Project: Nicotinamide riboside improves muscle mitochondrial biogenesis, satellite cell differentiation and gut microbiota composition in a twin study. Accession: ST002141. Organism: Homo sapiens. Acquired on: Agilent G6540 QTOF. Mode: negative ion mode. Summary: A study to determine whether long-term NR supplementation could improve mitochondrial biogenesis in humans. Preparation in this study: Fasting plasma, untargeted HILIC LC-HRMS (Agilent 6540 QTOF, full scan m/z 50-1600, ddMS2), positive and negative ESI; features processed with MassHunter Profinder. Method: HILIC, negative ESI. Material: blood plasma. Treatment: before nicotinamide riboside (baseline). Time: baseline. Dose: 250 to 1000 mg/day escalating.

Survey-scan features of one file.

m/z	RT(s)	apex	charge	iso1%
314.989	72	1.3e3	-	-
540.332	73	1.7e4	1	26
608.319	73	2.4e3	-	-
530.303	73	1.4e3	-	-
612.331	74	2.4e3	1	41
588.330	75	8.0e3	1	36
636.347	75	1.7e3	-	-
590.345	76	3.1e3	1	40
452.997	76	1.4e3	-	-
568.361	76	1.7e4	1	29
1089.709	77	3.2e3	1	41
566.347	78	2.8e4	1	32
1087.693	78	3.3e3	1	47
586.315	78	1.9e3	-	-
634.333	78	1.7e3	1	40
1085.677	79	2.3e3	1	55
564.331	79	2.6e4	1	26
1083.663	79	2.0e3	1	60
632.318	79	1.5e3	-	-
318.987	79	1.3e3	-	-
1059.663	80	4.3e3	1	62
340.998	80	1.3e3	-	-
1554.997	81	1.3e3	-	-
540.331	81	6.0e4	1	25
1035.663	81	8.2e3	1	53
1530.995	81	2.3e3	1	71
402.996	81	1.3e3	-	-
480.309	82	2.1e3	1	37
596.356	83	1.3e3	-	-
381.000	83	1.3e3	-	-
538.315	84	5.4e3	1	31
530.302	84	1.4e3	-	-
608.318	84	2.8e3	-	-
426.991	85	1.5e3	-	-
582.340	85	1.5e3	-	-
468.995	85	1.3e3	-	-
584.355	86	3.9e3	1	33
244.989	86	1.9e3	-	-
314.990	86	1.3e3	-	-
296.998	86	1.3e3	-	-
565.001	87	1.5e3	-	-
187.042	87	1.5e3	-	-
462.998	87	1.3e3	-	-
512.299	87	2.5e3	-	-
89.024	87	2.1e3	-	-
556.325	87	1.8e3	-	-
294.984	87	1.4e3	-	-
226.995	87	1.4e3	-	-
318.988	87	1.3e3	-	-
340.999	88	1.4e3	-	-
466.998	89	1.3e3	-	-
576.250	90	3.1e3	-	-
574.250	90	2.5e3	-	-
222.765	90	1.3e3	-	-
418.994	91	1.6e3	-	-
564.995	94	1.4e3	-	-
322.992	94	1.6e3	-	-
357.056	95	5.9e3	-	-
243.063	95	3.9e3	-	-
333.094	95	2.8e3	-	-
289.068	95	2.4e3	-	-
89.024	95	2.3e3	-	-
324.992	95	2.0e3	-	-
420.996	95	1.3e3	-	-
279.039	95	1.4e3	-	-
422.998	97	1.3e3	-	-
294.986	98	1.5e3	-	-
424.996	101	1.3e3	-	-
296.999	101	1.3e3	-	-
194.046	103	1.7e3	-	-
476.278	104	1.5e3	-	-
524.278	109	4.9e3	1	31
374.991	109	1.4e3	-	-
500.278	111	7.8e3	1	25
185.032	111	1.9e3	-	-
356.995	111	1.3e3	-	-
350.992	112	1.7e3	-	-
228.038	112	2.5e3	-	-
450.995	113	1.4e3	-	-
458.990	113	1.3e3	-	-
480.309	114	1.7e3	-	-
478.293	114	3.5e3	1	24
300.994	115	1.6e3	-	-
498.261	115	1.5e3	-	-
244.987	117	1.4e3	-	-
314.991	117	1.3e3	-	-
344.988	118	1.3e3	-	-
476.279	119	8.0e3	1	30
454.999	119	1.4e3	-	-
332.998	119	1.3e3	-	-
376.989	120	1.6e3	-	-
452.279	122	2.5e3	1	28
182.032	127	2.7e3	-	-
268.987	127	1.6e3	-	-
318.986	149	1.3e3	-	-
314.991	149	1.4e3	-	-
294.986	150	1.4e3	-	-
209.067	150	1.8e3	-	-
885.549	151	2.1e3	1	55
228.038	158	2.5e3	-	-
374.992	158	1.3e3	-	-
392.989	163	1.3e3	-	-
294.986	164	1.3e3	-	-
276.993	165	1.7e3	-	-
490.993	165	1.4e3	-	-
374.988	169	1.3e3	-	-
350.992	175	1.3e3	-	-
420.995	181	1.5e3	-	-
326.991	182	1.5e3	-	-
408.994	182	1.3e3	-	-
338.993	182	1.3e3	-	-
550.995	184	1.3e3	-	-
308.998	185	1.3e3	-	-
376.990	186	1.3e3	-	-
196.948	189	1.3e3	-	-
716.689	190	2.2e3	-	-
884.612	190	1.9e3	1	42
718.687	190	1.4e3	-	-
632.728	191	2.6e3	-	-
968.571	191	1.7e3	1	46
550.766	191	1.3e3	-	-
1138.494	191	1.3e3	-	-
800.651	191	2.3e3	1	20
548.767	192	2.5e3	-	-
1054.533	192	1.4e3	1	48
296.883	193	4.7e3	-	-
464.806	193	2.6e3	-	-
128.960	193	2.9e4	1	2
380.845	193	3.1e3	-	-
212.921	194	2.1e3	-	-
382.844	194	1.3e3	-	-
298.881	194	1.4e3	-	-
118.930	195	2.8e3	-	-
112.986	196	6.2e3	-	-
108.902	197	5.9e3	-	-
1004.080	197	1.6e3	-	-
1006.078	197	1.3e3	-	-
955.974	202	1.5e3	-	-
258.765	202	1.4e3	-	-
332.697	203	1.8e3	-	-
110.899	204	4.9e3	-	-
416.998	204	1.5e3	-	-
1006.079	204	1.4e3	-	-
376.990	204	1.3e3	-	-
94.925	204	2.0e3	-	-
358.995	204	1.6e3	-	-
112.897	204	1.3e3	-	-
468.996	205	1.5e3	-	-
408.993	205	1.4e3	-	-
453.001	205	1.4e3	-	-
537.000	205	1.3e3	-	-
92.928	205	2.7e3	-	-
564.997	205	1.4e3	-	-
352.991	205	1.4e3	-	-
487.003	205	1.3e3	-	-
276.992	206	1.5e3	-	-
132.868	207	1.6e3	-	-
284.996	207	1.4e3	-	-
458.992	207	1.3e3	-	-
350.992	208	1.5e3	-	-
511.000	208	1.4e3	-	-
134.865	208	1.6e3	-	-
268.987	208	1.4e3	-	-
422.998	210	1.3e3	-	-
452.995	211	1.5e3	-	-
356.997	211	1.3e3	-	-
462.177	211	2.3e3	1	31
218.989	211	1.4e3	-	-
332.998	211	1.3e3	-	-
449.001	212	1.3e3	-	-
440.996	215	1.3e3	-	-
472.998	215	1.3e3	-	-
314.991	222	1.3e3	-	-
465.000	224	1.4e3	-	-
243.062	224	3.8e3	-	-
324.993	224	1.5e3	-	-
341.001	225	1.3e3	-	-
326.991	226	1.7e3	-	-
426.991	226	1.4e3	-	-
472.998	227	1.4e3	-	-
500.996	229	1.4e3	-	-
374.991	231	1.5e3	-	-
68.996	233	3.9e3	-	-
162.983	233	1.7e3	-	-
144.992	233	1.4e3	-	-
308.998	235	1.9e3	-	-
264.992	236	2.2e3	-	-
186.104	237	1.5e3	-	-
390.997	237	1.3e3	-	-
314.992	238	1.3e3	-	-
91.004	239	7.8e3	-	-
356.996	241	1.4e3	-	-
966.001	241	4.2e3	-	-
244.988	241	1.7e3	-	-
294.986	243	1.6e3	-	-
318.985	243	1.4e3	-	-
394.989	244	1.4e3	-	-
416.998	245	1.3e3	-	-
458.994	246	1.4e3	-	-
530.998	248	1.3e3	-	-
505.004	249	1.5e3	-	-
522.997	249	1.3e3	-	-
203.083	252	1.7e3	-	-
326.991	253	1.8e3	-	-
300.994	254	1.6e3	-	-
268.988	254	1.3e3	-	-
244.987	255	1.5e3	-	-
967.005	257	1.5e3	-	-
296.998	258	1.3e3	-	-
276.993	260	1.7e3	-	-
434.994	265	1.5e3	-	-
194.989	266	1.8e3	-	-
390.998	266	1.4e3	-	-
374.991	268	1.5e3	-	-
128.035	269	2.6e3	-	-
244.986	271	1.5e3	-	-
1200.783	275	1.4e3	-	-
1336.759	276	1.3e3	-	-
112.986	276	5.0e4	-	-
248.961	276	1.2e4	1	7
180.973	276	6.7e3	-	-
452.923	276	6.3e3	1	12
520.911	276	5.1e3	1	15
316.948	277	9.2e3	-	-
384.936	277	6.7e3	1	8
1132.798	281	1.6e3	-	-
792.859	281	2.5e3	-	-
996.821	281	2.3e3	-	-
1064.809	281	1.8e3	-	-
656.885	282	3.0e3	-	-
860.847	282	2.0e3	-	-
588.898	282	5.0e3	-	-
724.872	282	3.0e3	-	-
928.834	282	1.6e3	-	-
244.989	286	1.3e3	-	-
167.021	296	1.5e4	1	7
335.049	296	1.2e4	1	12
357.031	296	3.8e3	-	-
281.013	296	2.4e3	-	-
400.995	296	1.7e3	-	-
302.994	298	1.3e3	-	-
324.989	298	1.4e3	-	-
244.986	298	1.4e3	-	-
206.103	300	1.6e3	-	-
180.974	301	1.7e3	-	-
248.961	301	5.0e3	-	-
306.997	301	1.3e3	-	-
180.989	302	1.3e3	-	-
368.994	310	1.5e3	-	-
390.999	310	1.5e3	-	-
130.992	310	1.3e3	-	-
276.993	311	2.1e3	-	-
194.989	312	2.4e3	-	-
358.994	312	1.4e3	-	-
324.994	312	1.4e3	-	-
394.985	312	1.3e3	-	-
180.060	314	3.2e3	-	-
341.003	314	1.3e3	-	-
1033.991	314	1.4e3	1	57
316.042	315	1.9e3	-	-
248.055	315	1.8e3	-	-
215.033	315	3.7e4	-	-
360.130	315	1.5e4	1	14
217.030	315	1.3e4	-	-
383.122	315	4.9e3	-	-
547.169	315	1.6e3	-	-
344.985	315	1.5e3	-	-
244.987	316	2.4e3	-	-
162.983	316	2.4e3	-	-
473.000	316	1.3e3	1	45
226.996	317	1.6e3	-	-
307.083	317	1.5e3	-	-
308.998	318	1.9e3	-	-
264.993	318	1.6e3	-	-
285.082	318	1.5e3	-	-
408.993	318	1.5e3	-	-
161.046	318	9.2e3	-	-
244.989	318	2.0e3	-	-
325.056	318	1.9e3	-	-
423.001	318	1.4e3	-	-
112.986	319	6.4e4	1	3
225.062	319	3.9e4	1	9
119.035	319	8.8e3	-	-
101.024	319	3.1e3	-	-
105.019	319	2.7e3	-	-
294.985	319	1.9e3	-	-
89.024	320	1.5e4	-	-
71.014	320	2.6e3	-	-
179.056	320	8.1e4	1	8
264.072	320	4.8e3	-	-
107.035	320	1.6e3	-	-
293.049	321	4.3e4	-	-
113.025	321	4.5e3	-	-
61.989	321	2.8e3	-	-
440.996	321	1.6e3	-	-
391.000	321	1.6e3	-	-
131.035	321	2.3e3	-	-
149.045	321	2.0e3	-	-
259.000	321	1.6e3	-	-
144.992	322	3.6e3	-	-
59.014	322	3.3e3	-	-
295.054	322	1.4e3	-	-
94.995	323	1.6e3	-	-
441.001	323	1.4e3	-	-
275.059	323	2.4e3	-	-
390.995	323	1.4e3	-	-
358.997	324	1.5e3	-	-
227.066	324	1.5e3	-	-
242.052	325	1.8e3	-	-
294.053	326	4.4e3	-	-
367.106	326	1.9e4	1	13
366.109	326	4.7e3	-	-
84.009	326	4.0e3	-	-
143.035	326	3.9e3	-	-
216.036	326	2.9e3	-	-
418.998	326	1.3e3	-	-
326.991	328	1.7e3	-	-
248.961	328	3.1e3	-	-
564.999	330	1.5e3	-	-
124.007	331	9.0e3	-	-
271.004	331	3.1e3	-	-
248.961	334	3.8e3	-	-
180.974	338	1.6e3	-	-
452.922	338	1.5e3	-	-
384.936	338	1.4e3	-	-
316.948	338	1.3e3	-	-
135.030	348	1.7e3	-	-
294.985	353	1.5e3	-	-
356.996	353	1.3e3	-	-
118.051	356	2.5e3	-	-
170.991	364	2.2e3	-	-
264.993	369	1.4e3	-	-
145.062	376	2.1e4	-	-
313.113	376	3.0e3	-	-
213.049	376	1.6e3	-	-
187.942	376	1.4e3	-	-
231.932	379	3.3e3	-	-
244.987	379	1.4e3	-	-
343.995	384	2.4e4	1	18
691.011	384	6.5e3	1	29
342.000	384	1.8e3	1	38
1036.015	384	1.6e3	-	-
690.005	384	2.9e3	-	-
1037.019	385	3.4e3	1	39
689.004	385	1.6e3	-	-
712.995	386	2.7e3	1	29
1059.003	386	1.4e3	1	68
138.985	387	3.7e3	-	-
366.988	392	1.4e3	-	-
358.997	399	1.3e3	-	-
276.993	411	1.4e3	-	-
400.992	414	1.3e3	-	-
154.062	417	4.5e3	-	-
326.990	425	1.3e3	-	-
173.105	426	1.7e3	-	-
374.989	444	1.3e3	-	-
358.996	449	1.6e3	-	-
158.979	455	1.3e3	-	-
160.842	455	1.4e3	-	-
268.987	458	1.3e3	-	-
347.002	459	1.6e3	-	-
196.925	475	2.1e3	-	-
194.928	475	2.0e4	-	-
96.960	475	7.9e3	-	-
216.910	476	2.1e3	-	-
326.990	483	1.3e3	-	-
174.956	486	3.4e3	-	-
304.915	486	2.1e3	-	-
434.873	487	1.9e3	-	-
264.992	529	1.3e3	-	-
318.987	533	1.3e3	-	-
344.985	611	1.3e3	-	-
180.973	638	1.3e3	-	-
244.987	641	1.8e3	-	-
944.943	643	1.7e3	1	27
994.941	645	2.3e3	-	-
448.994	659	1.4e3	-	-
456.995	660	1.4e3	-	-
665.003	661	1.3e3	-	-
344.983	662	1.3e3	-	-
306.997	663	1.5e3	-	-
641.003	663	1.3e3	-	-
350.992	663	1.8e3	-	-
470.995	663	1.4e3	-	-
341.002	664	1.5e3	-	-
530.998	664	1.3e3	-	-
296.997	665	1.4e3	-	-
390.997	666	1.6e3	-	-
318.985	666	1.4e3	-	-
308.998	667	1.7e3	-	-
454.998	667	1.5e3	-	-
294.985	667	1.6e3	-	-
410.993	667	1.4e3	-	-
600.998	667	1.4e3	-	-
336.991	668	1.5e3	-	-
480.997	668	1.4e3	-	-
326.991	669	2.1e3	-	-
536.999	669	1.4e3	-	-
344.988	670	1.3e3	-	-
422.999	670	1.4e3	-	-
